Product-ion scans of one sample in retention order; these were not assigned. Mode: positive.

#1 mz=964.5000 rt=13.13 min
MAJOR (over 10%):
227.1463, 493.2366, 494.2559, 495.2520, 777.4792, 778.4250, 779.4265, 946.9359, 947.5790
MINOR (up to 10%):
228.1419, 929.5608

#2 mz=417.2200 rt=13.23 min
MAJOR (over 10%):
119.0502, 120.0364, 121.0077, 296.0848, 297.0740, 371.1935, 398.2563, 399.2389
MINOR (up to 10%):
91.0524, 126.9867, 133.0033, 278.0404, 279.0957, 295.1172, 361.1454, 381.1900, 400.2012, 400.9975

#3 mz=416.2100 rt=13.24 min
MAJOR (over 10%):
119.0849, 120.0882

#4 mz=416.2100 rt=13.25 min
MAJOR (over 10%):
119.0409, 120.0358, 295.0609, 296.0776
MINOR (up to 10%):
126.9929, 133.0178, 277.0613, 278.0688, 398.2284

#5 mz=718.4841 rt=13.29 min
MAJOR (over 10%):
183.9937, 577.5027, 673.9745, 701.4366, 709.9514
MINOR (up to 10%):
401.1953, 418.2215, 597.3632, 609.9852, 665.0508, 692.2451, 700.5179

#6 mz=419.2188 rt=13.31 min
MAJOR (over 10%):
135.0157, 349.2566, 401.2067, 402.1791
MINOR (up to 10%):
107.0061, 325.1249, 363.1368, 383.1866

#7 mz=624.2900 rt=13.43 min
MAJOR (over 10%):
134.9847, 228.9982, 419.1784, 512.2902, 513.1861
MINOR (up to 10%):
420.1705

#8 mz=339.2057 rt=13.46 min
MAJOR (over 10%):
239.0858, 283.1094, 295.1451, 321.1848
MINOR (up to 10%):
277.1282, 279.1201, 303.2107, 339.2058

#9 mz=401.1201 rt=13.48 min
MAJOR (over 10%):
201.0892, 255.1176, 311.1069, 329.1189, 345.1272, 383.1968
MINOR (up to 10%):
128.9637, 183.0557, 301.1020, 327.0779, 355.1954, 357.1964, 365.2010, 371.1729

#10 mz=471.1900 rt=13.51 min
MAJOR (over 10%):
235.0460, 236.0494, 383.1089, 384.0937, 385.0952, 471.1914
MINOR (up to 10%):
199.0254, 200.0126, 237.0542, 401.1050, 402.0982, 403.0976, 462.3148

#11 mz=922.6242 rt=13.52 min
MAJOR (over 10%):
133.0853, 227.1996

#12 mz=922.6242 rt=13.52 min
MAJOR (over 10%):
227.1308, 905.6255
MINOR (up to 10%):
359.1983

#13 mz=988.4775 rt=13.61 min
MAJOR (over 10%):
493.2388, 519.2798, 803.3667, 928.6411, 971.6528
MINOR (up to 10%):
927.7088, 970.6435

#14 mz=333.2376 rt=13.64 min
MAJOR (over 10%):
233.1425, 263.1495, 277.1117, 287.2535, 303.2111, 305.2244, 314.2611, 315.2114
MINOR (up to 10%):
151.1699, 235.1459, 245.1487, 249.1370, 251.1103, 273.1758, 291.1472, 297.2409, 301.1501, 316.1841

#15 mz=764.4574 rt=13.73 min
MAJOR (over 10%):
156.9730, 271.0275, 385.0602, 623.5068, 704.4885, 729.3425, 747.5092
MINOR (up to 10%):
730.0413, 746.6006

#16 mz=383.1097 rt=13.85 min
MAJOR (over 10%):
148.9737, 235.0557, 297.0088, 347.1952, 365.2486, 383.1111
MINOR (up to 10%):
211.1545, 217.1432, 269.0431, 313.0774, 327.1516, 355.2043, 364.2791

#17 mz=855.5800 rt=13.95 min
MAJOR (over 10%):
794.6091, 795.5645, 837.6042, 838.5355

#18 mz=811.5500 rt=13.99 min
MAJOR (over 10%):
751.5064, 793.5467, 794.5052
MINOR (up to 10%):
750.5569

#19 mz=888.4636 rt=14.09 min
MAJOR (over 10%):
493.2371, 703.3824, 737.3223, 777.4048, 871.2991
MINOR (up to 10%):
419.1997, 569.2992

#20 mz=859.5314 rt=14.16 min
MAJOR (over 10%):
859.5303
MINOR (up to 10%):
92.0238, 152.9026, 280.0004, 455.8567, 459.5183, 462.7866, 532.0020

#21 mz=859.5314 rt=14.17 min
MAJOR (over 10%):
841.6283, 842.7592

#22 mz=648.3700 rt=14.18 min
MAJOR (over 10%):
536.3196, 537.3124, 631.3691
MINOR (up to 10%):
135.0034, 136.0131, 420.2159, 421.2101, 445.7296, 535.3400, 545.7395, 570.1353, 613.3554, 630.4377, 636.7631

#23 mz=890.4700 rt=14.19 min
MAJOR (over 10%):
493.2502, 494.2464, 495.2526, 704.3636, 705.4302, 738.4802, 739.3770, 778.4203, 779.4069, 855.3760, 872.4749, 873.4734
MINOR (up to 10%):
327.2687, 420.2112, 570.5118, 571.3346, 703.3195, 777.5271, 801.4896

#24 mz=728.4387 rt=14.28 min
MAJOR (over 10%):
711.4180
MINOR (up to 10%):
710.5589

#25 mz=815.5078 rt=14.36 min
MAJOR (over 10%):
630.5906, 797.5456, 798.5439

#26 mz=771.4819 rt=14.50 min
MAJOR (over 10%):
184.0115, 633.3574, 753.5515, 754.4993

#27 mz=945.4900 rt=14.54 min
MAJOR (over 10%):
475.2305, 476.3180, 493.2357, 494.2294, 742.3699, 759.3615, 760.3858, 777.4213, 778.4177, 910.4340, 928.4742
MINOR (up to 10%):
209.0359, 457.2151, 458.2905, 570.3286, 738.4542, 741.5569, 927.3690, 929.1644

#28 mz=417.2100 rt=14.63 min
MAJOR (over 10%):
119.0370, 120.0333, 121.0258, 296.0778, 297.0786, 361.1515, 399.2325
MINOR (up to 10%):
126.9727, 127.9561, 133.0186, 157.0245, 278.0683, 279.0746, 295.0582, 347.1945, 371.2339, 400.9535

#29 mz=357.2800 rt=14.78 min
MAJOR (over 10%):
227.0750, 228.0724, 339.2627, 340.1859
MINOR (up to 10%):
301.1349

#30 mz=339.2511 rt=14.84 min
MAJOR (over 10%):
269.0918, 283.0827, 303.2006, 321.2256
MINOR (up to 10%):
151.0712, 227.0975, 265.1916, 270.0686, 275.2205, 285.2989, 293.1860, 311.1697, 322.1950

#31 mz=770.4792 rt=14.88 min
MAJOR (over 10%):
183.9861, 629.5417, 735.3912, 752.4777, 753.4528, 770.4774
MINOR (up to 10%):
603.2556, 627.6089, 628.5175, 727.5154

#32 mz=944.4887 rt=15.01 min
MAJOR (over 10%):
777.4236, 909.4210, 927.4319
MINOR (up to 10%):
493.2645, 759.4823

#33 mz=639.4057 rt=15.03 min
MAJOR (over 10%):
638.3848, 639.4042
MINOR (up to 10%):
638.8789, 639.1456, 639.1931, 639.5851, 639.6339, 639.6819, 639.7305, 639.8760

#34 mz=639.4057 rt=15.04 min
MAJOR (over 10%):
621.4611, 622.4416
MINOR (up to 10%):
583.2781, 603.4163, 620.5964

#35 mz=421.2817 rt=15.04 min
MAJOR (over 10%):
155.0095, 269.1260, 351.2037, 421.2818
MINOR (up to 10%):
315.2274, 347.2534

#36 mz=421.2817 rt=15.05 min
MAJOR (over 10%):
154.9691, 269.0850, 347.2286, 351.1866, 403.1805
MINOR (up to 10%):
267.2112, 291.0431, 292.0511, 365.1636, 385.2513, 412.7495

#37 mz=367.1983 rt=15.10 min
MAJOR (over 10%):
297.1015, 331.2003, 349.2342
MINOR (up to 10%):
311.1504, 339.1784

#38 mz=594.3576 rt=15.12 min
MAJOR (over 10%):
576.5150, 577.3481
MINOR (up to 10%):
559.3243, 585.5922

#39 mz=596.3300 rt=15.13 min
MAJOR (over 10%):
184.0244

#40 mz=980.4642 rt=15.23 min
MAJOR (over 10%):
227.0201, 493.2112, 511.2350, 777.3769, 795.3513, 963.5249, 980.4733
MINOR (up to 10%):
737.3516, 962.5566

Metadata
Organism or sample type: Homo sapiens
Instrument: LTQ Orbitrap Velos
Preparation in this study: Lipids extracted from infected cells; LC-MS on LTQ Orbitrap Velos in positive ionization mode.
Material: cells
Dose: MOI 5
Method: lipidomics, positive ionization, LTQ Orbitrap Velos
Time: 48 h post-infection
Strain: 2B4
Treatment: mock infection
Dataset: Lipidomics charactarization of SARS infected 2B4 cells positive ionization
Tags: proteomics
